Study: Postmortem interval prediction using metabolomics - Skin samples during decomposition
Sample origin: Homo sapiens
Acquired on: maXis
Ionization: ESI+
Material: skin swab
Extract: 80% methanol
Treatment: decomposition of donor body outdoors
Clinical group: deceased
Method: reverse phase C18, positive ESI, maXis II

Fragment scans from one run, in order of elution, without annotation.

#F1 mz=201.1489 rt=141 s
strong (>30%): 183.1040 183.1364
medium (5-30%): 95.0893 97.0418 105.0339 119.0712 129.0591 137.1383 147.1075 153.9576 170.0548 179.0061 182.0800

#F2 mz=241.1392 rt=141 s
strong (>30%): 241.1396
medium (5-30%): 153.0897 167.1058
weak (<5%): 127.0499 137.0499 163.0739 165.0782 171.0942 180.0726 184.1255 190.0507 193.0509 193.1754 201.1833 205.8216 211.1380 222.0829 223.1593 233.0663

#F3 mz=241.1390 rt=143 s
strong (>30%): 241.1376
medium (5-30%): 164.0738 181.1237 223.1351
weak (<5%): 85.0484 111.0719 124.0869 126.0248 127.0799 135.1114 163.0732 181.0197 181.0493 195.0314 195.1432 197.0704 201.1933 204.0967 207.1252 213.0192 222.0428 223.2125 224.1334 225.1726 231.9860 239.0875 239.1173

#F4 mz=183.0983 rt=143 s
strong (>30%): 183.0998
medium (5-30%): 95.0890 121.1089 128.0796 131.9755 137.1372 140.1117 140.1557 141.9466 141.9666 155.0776 159.9749 162.0604 165.0564 167.0700 170.0481
weak (<5%): 155.1036

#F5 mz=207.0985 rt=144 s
strong (>30%): 105.0153 105.0332 149.0901 151.0740 181.0424 207.1010
medium (5-30%): 95.0845 149.0615 178.9532 185.0838

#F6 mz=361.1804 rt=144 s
strong (>30%): 163.0745
medium (5-30%): 101.0454 105.0348 164.0809 165.0683 179.0908 193.0852 209.0807 217.0877 229.0448 297.0861 303.1513 357.2398 361.1787
weak (<5%): 123.0744 141.0941 187.0719 197.1139 231.0636 256.1099 257.0469 261.0367 267.0520 301.1427 303.1255 307.0974 332.1118 339.1772 345.1020 359.0807

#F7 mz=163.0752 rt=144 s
strong (>30%): 105.0342 163.0755

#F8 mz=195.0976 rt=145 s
strong (>30%): 195.0963
medium (5-30%): 131.9698 135.0411 150.1028 179.1172 183.0228 186.0486
weak (<5%): 177.0759 177.1041 187.8156

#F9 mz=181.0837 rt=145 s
strong (>30%): 181.0824
medium (5-30%): 135.1140 141.9578 159.9528 159.9727 163.0696 177.9809

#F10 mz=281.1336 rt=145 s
strong (>30%): 281.1313
medium (5-30%): 95.0493 105.0369 109.0893 124.0458 125.0921 158.0039 165.0524 165.1071 167.1011 170.0915 171.0152 175.1579 183.1734 191.0142 193.1603 195.1743 199.2015 205.0188 205.0426 209.0684 225.1190 241.0143 245.1456 258.0373 259.0370 262.0701 263.1693 263.2377 265.0903 265.1364 265.2531 267.0450 279.0584 279.0851 279.1222

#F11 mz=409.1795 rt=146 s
strong (>30%): 409.1761
medium (5-30%): 96.9821 107.0466 123.0743 124.0403 167.0388 189.0203 197.1160 203.0412 215.0432 228.9637 229.0990 229.1211 231.1329 232.9927 233.0856 235.0554 243.0589 250.0757 252.1506 254.1474 265.1249 267.0976 268.0850 271.9003 278.1691 285.1194 289.1370 303.1013 309.0589 338.1009 339.2078 343.0847 362.0616 407.0784 407.1850

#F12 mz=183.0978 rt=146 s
strong (>30%): 183.0996
medium (5-30%): 109.0866 123.0732 131.9723 141.9398 149.0900 159.9460 159.9658 164.0831 165.0535 165.0908 167.0889
weak (<5%): 179.0461

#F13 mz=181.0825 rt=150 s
strong (>30%): 181.0835
medium (5-30%): 97.9899 101.0233 109.0673 122.1138 125.0954 126.0645 159.9619 165.0852 165.1215

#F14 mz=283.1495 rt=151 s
strong (>30%): 283.1503
medium (5-30%): 265.1126 265.1429 265.2548 281.1275
weak (<5%): 84.9552 97.0728 105.0626 116.0818 121.1001 122.1056 123.1137 139.0796 139.1164 149.0581 149.1056 149.1336 163.1178 165.1606 167.1834 171.0015 171.1383 178.9907 185.1283 186.1459 197.0787 199.1639 213.1851 220.1415 237.1163 242.1370 247.2166 247.2384 248.2460 261.0633 263.2495

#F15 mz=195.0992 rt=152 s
strong (>30%): 195.1012
medium (5-30%): 111.0787 149.0582 151.0970 177.0826
weak (<5%): 163.0310

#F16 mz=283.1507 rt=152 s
strong (>30%): 283.1504
medium (5-30%): 265.1413 265.2471 281.1311
weak (<5%): 97.0965 108.0839 126.0964 139.1020 149.1241 161.0296 162.0748 164.0782 164.1500 173.1302 174.9860 175.1507 177.0941 182.1702 183.0918 191.1116 193.1225 205.1879 209.1205 209.1860 225.0307 233.0721 247.2362 248.2408 260.0584 264.0316 265.0529 265.0793 265.1081 267.1173 277.0318 281.0983

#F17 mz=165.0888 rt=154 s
strong (>30%): 165.0884
medium (5-30%): 120.0432 133.0528 143.9975

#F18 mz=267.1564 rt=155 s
strong (>30%): 267.1551
medium (5-30%): 209.1154 233.0721 233.1226 245.0083 245.0512 249.1163
weak (<5%): 109.0671 165.0841 173.1019 185.1203 193.2272 196.9706 197.0178 199.0193 203.1403 207.0958 212.0684 225.0975 231.0853 232.0981 235.0835 237.1146 248.1181 252.2103 253.1093 263.0656 263.8072 264.9490

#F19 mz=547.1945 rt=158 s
strong (>30%): 337.1043
medium (5-30%): 233.0798 338.1057
weak (<5%): 220.0577 233.0553 321.2546 337.0155 339.0982 364.9396 365.1505 366.1333 373.1510 375.1611

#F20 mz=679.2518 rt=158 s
strong (>30%): 337.1054 365.1333
medium (5-30%): 338.1090 366.1395 367.1430
weak (<5%): 250.0939 287.1238 337.0167 338.0647 339.0972 450.1865 505.1702 507.0981 677.2170

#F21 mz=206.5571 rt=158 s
strong (>30%): 99.0397 121.1089 165.0904 171.1062 177.0201
medium (5-30%): 106.0384 161.0924 166.1775

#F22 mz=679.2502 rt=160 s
strong (>30%): 337.1035 365.1354
medium (5-30%): 338.1054 366.1387 367.1434
weak (<5%): 243.0976 339.0890 339.1253 365.0236

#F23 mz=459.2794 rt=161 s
strong (>30%): 89.0641 133.0860 177.1065 221.1292 233.0796 251.1264 327.1931
medium (5-30%): 87.0487 95.0757 118.0850 131.0761 134.0548 178.1100 181.0892 221.0507 222.1348 239.0951 249.0712 251.0506 252.1196 253.1249 253.1545 255.0522 267.1562 271.0628 277.0828 279.0459 284.1703 289.1684 291.1853 301.1139 309.1831 371.2287 373.2008 397.2668 415.2499

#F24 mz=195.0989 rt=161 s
strong (>30%): 195.0968
medium (5-30%): 81.0319 105.0356 106.0647 113.0546 125.1025 134.1082 135.1060 155.1114 176.1043

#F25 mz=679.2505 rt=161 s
strong (>30%): 337.1056 365.1331 366.1363
medium (5-30%): 338.1008
weak (<5%): 155.0834 315.0958 335.1213 340.0658 365.0371 367.1129 367.1578 373.1562 443.2339 664.1599

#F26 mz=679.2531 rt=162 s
strong (>30%): 337.1032 365.1342
medium (5-30%): 338.1047 366.1413
weak (<5%): 177.0798 267.1222 311.0688 336.9968 365.0633 367.1771 367.2066

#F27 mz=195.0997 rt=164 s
strong (>30%): 195.0966
medium (5-30%): 169.1191 175.0737 180.1037
weak (<5%): 177.0835

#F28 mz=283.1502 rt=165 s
strong (>30%): 265.1419 283.1500
medium (5-30%): 83.0921 85.1001 95.0805 97.0633 112.0841 123.1095 125.0921 133.0885 135.1224 143.1013 149.1292 151.1509 157.1071 160.0790 167.0767 171.1470 173.0011 179.0670 181.1533 185.1596 191.0980 203.0713 233.0428 240.0843 241.2226 247.2457 252.1167 263.0692 265.1244 265.2566 266.2633 281.0555 281.1278 281.1476

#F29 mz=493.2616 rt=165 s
strong (>30%): 281.1396 283.1522 337.1146 435.2185 493.2605
medium (5-30%): 155.0359 171.1474 181.0460 186.0903 199.0483 209.0792 213.0319 233.0798 234.0530 235.0597 236.0318 253.1353 263.1220 267.1573 269.0262 280.1865 282.1328 295.1271 302.0929 311.0690 313.0617 313.1458 321.1310 334.0946 337.0839 337.2558 339.2228 344.1052 365.1427 370.2068 388.9906

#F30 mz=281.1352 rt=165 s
strong (>30%): 281.1391
medium (5-30%): 111.0833 177.1577 181.0396 263.0939 263.1287 263.2373 265.2511
weak (<5%): 81.0736 95.0725 111.0182 121.0585 123.0431 139.1181 144.1059 149.0249 163.1609 165.0899 165.1190 167.1339 171.1366 181.1574 199.1741 203.1073 205.1211 210.0641 218.9913 219.0558 223.1407 229.0227 247.2199 247.2404 262.1125 265.1309 279.1237 279.1650

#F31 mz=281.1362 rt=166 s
strong (>30%): 281.1359
medium (5-30%): 165.0788 165.0910 265.1203
weak (<5%): 107.0884 111.0795 123.0410 139.0369 149.0974 153.1338 163.1333 175.1537 181.0678 189.1565 197.0117 198.1560 203.1348 207.0529 207.1041 209.0738 209.2007 216.1506 233.9264 234.9547 241.9910 245.2169 247.2034 247.2438 251.2502 259.0946 261.2072 263.2611 264.1213 265.2593 279.1024 279.1322

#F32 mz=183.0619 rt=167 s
strong (>30%): 123.0836 139.0341 159.9556 165.1306 165.1562 183.0629
medium (5-30%): 81.0701 109.0942 123.1218 142.0561 155.0920 165.0391 165.0914

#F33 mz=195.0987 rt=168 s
strong (>30%): 195.0951
medium (5-30%): 89.0581 97.9808 106.0696 119.9534 123.0719 133.0235 135.0476 144.9794 149.0895 159.1190 177.0482 179.0929 189.0436

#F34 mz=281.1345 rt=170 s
strong (>30%): 123.0416 265.1446 281.1363
medium (5-30%): 105.0631 112.0858 115.0719 129.0884 136.1024 139.0366 151.1096 163.1383 175.0382 181.0839 185.1928 189.0760 191.1532 193.1493 195.0934 195.1574 207.1628 221.1454 223.1642 225.0860 231.0778 236.1302 241.1127 242.8788 245.2201 247.2035 247.2306 259.0721 263.0231 263.1129 263.1987 265.2094 265.2491

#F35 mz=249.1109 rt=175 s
strong (>30%): 249.1085
medium (5-30%): 105.0737 106.0356 107.0918 125.0944 142.0732 162.0908 169.1214 170.0711 173.0931 174.0701 176.1186 183.0229 188.0873 194.0843 199.0411 201.0471 205.0806 217.0760 219.0729 221.0630 221.1031 225.0785 233.0681 239.1029 247.0832
weak (<5%): 166.9912 167.0561 175.1207 189.0452 197.0331 204.0785

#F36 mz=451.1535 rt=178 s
strong (>30%): 151.0371 185.1067 267.1550 451.1552
medium (5-30%): 127.0426 159.0653 165.0437 166.0888 170.0519 179.0705 181.0470 181.0683 207.0791 223.1371 241.0538 245.0234 249.1057 255.1078 259.0541 268.1505 271.1083 274.0660 277.1405 296.0837 298.0674 309.0785 309.1553 313.0871 316.1262 337.0939 358.1146 384.9445 388.6502 395.2132 435.2208 448.0925

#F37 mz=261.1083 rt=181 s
strong (>30%): 261.1084
medium (5-30%): 189.1149 227.1306 227.1589 245.1030 245.1411
weak (<5%): 95.0858 97.0671 100.0484 105.0331 125.0982 139.0748 143.1039 149.0951 162.9988 168.1096 173.0959 183.1018 209.1455 215.0031 225.1065 235.0506 237.1021 240.0340 243.1668 244.0930 245.2292 259.2483

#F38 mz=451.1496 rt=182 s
strong (>30%): 451.1513
medium (5-30%): 81.0699 118.0885 123.0427 135.1228 141.0476 165.0495 166.9980 169.0887 185.0646 185.1149 210.0565 213.0606 215.0557 227.0639 230.1086 233.0750 235.0648 239.1198 244.1901 249.1063 251.1246 253.0711 257.1235 265.1565 267.0448 267.1286 267.1522 268.0704 272.1262 277.1331 305.1469 337.0991 374.0936 429.1359
weak (<5%): 209.0701

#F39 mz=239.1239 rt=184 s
strong (>30%): 163.0763 239.1273
medium (5-30%): 81.0554 83.0803 95.0763 95.0887 105.0337 109.0687 127.0694 137.1309 159.1105 161.0087 161.0570 162.0978 163.0507 164.0452 164.0834 181.1038 194.1231 197.1220 203.1298 205.0928 221.0844 223.1012 223.1250 237.0303 237.2906
weak (<5%): 179.1394

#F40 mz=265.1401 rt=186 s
strong (>30%): 265.1399
weak (<5%): 111.0764 135.9823 136.9362 145.0658 173.0634 174.0487 185.0619 185.1277 190.0657 192.1419 200.9728 202.1363 205.0817 206.0754 207.1064 209.1171 217.0837 219.0970 223.0970 223.1329 230.1407 235.0975 240.0556 246.1279 247.0696 249.0518 249.1420 263.0428 263.1279
